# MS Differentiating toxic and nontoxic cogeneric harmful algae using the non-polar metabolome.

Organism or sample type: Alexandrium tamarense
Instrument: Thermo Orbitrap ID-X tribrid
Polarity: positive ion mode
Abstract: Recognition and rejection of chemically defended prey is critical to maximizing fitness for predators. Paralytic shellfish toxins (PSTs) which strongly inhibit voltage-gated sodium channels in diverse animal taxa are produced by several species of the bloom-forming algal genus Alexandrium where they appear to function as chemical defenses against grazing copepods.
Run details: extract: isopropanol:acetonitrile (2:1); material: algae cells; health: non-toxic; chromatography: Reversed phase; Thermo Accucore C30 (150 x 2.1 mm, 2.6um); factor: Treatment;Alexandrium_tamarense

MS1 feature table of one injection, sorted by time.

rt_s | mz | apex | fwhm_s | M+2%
182 | 829.584 | 6.7e5 | 4 | -
182 | 861.479 | 4.7e5 | 6 | -
182 | 828.599 | 3.0e6 | 3 | 11
182 | 824.531 | 2.3e6 | 4 | 20
182 | 961.511 | 4.8e5 | 6 | -
183 | 756.493 | 2.4e6 | 3 | -
183 | 666.552 | 1.6e6 | 4 | -
183 | 744.520 | 1.0e6 | 3 | -
183 | 884.605 | 8.4e5 | 6 | -
183 | 879.161 | 6.6e5 | 3 | -
183 | 880.150 | 4.8e5 | 3 | -
183 | 915.631 | 4.1e5 | 4 | -
183 | 324.326 | 3.6e5 | 3 | -
183 | 684.541 | 2.4e6 | 6 | -
183 | 726.588 | 1.8e6 | 6 | -
183 | 830.509 | 1.7e6 | 4 | -
183 | 978.615 | 1.2e6 | 3 | -
183 | 772.552 | 8.5e5 | 3 | -
183 | 894.173 | 6.7e5 | 3 | -
183 | 874.620 | 5.4e5 | 2 | -
183 | 508.556 | 5.0e5 | 4 | -
183 | 639.483 | 4.3e5 | 4 | -
183 | 589.447 | 4.2e5 | 4 | -
183 | 727.493 | 3.3e5 | 4 | -
184 | 661.465 | 1.2e6 | 3 | -
184 | 839.600 | 1.2e6 | 4 | -
184 | 662.469 | 8.5e5 | 2 | -
184 | 741.607 | 7.0e5 | 6 | -
184 | 829.487 | 4.3e5 | 3 | -
184 | 1071.607 | 1.2e6 | 2 | -
184 | 751.491 | 6.7e5 | 3 | -
185 | 793.486 | 1.6e6 | 3 | -
185 | 338.342 | 1.4e6 | 7 | -
185 | 419.316 | 5.7e5 | 9 | -
185 | 868.570 | 2.2e6 | 3 | -
185 | 708.562 | 1.8e6 | 3 | -
185 | 790.537 | 8.4e5 | 3 | -
185 | 660.505 | 7.8e5 | 3 | -
185 | 675.677 | 7.0e5 | 3 | -
185 | 774.588 | 5.1e5 | 2 | -
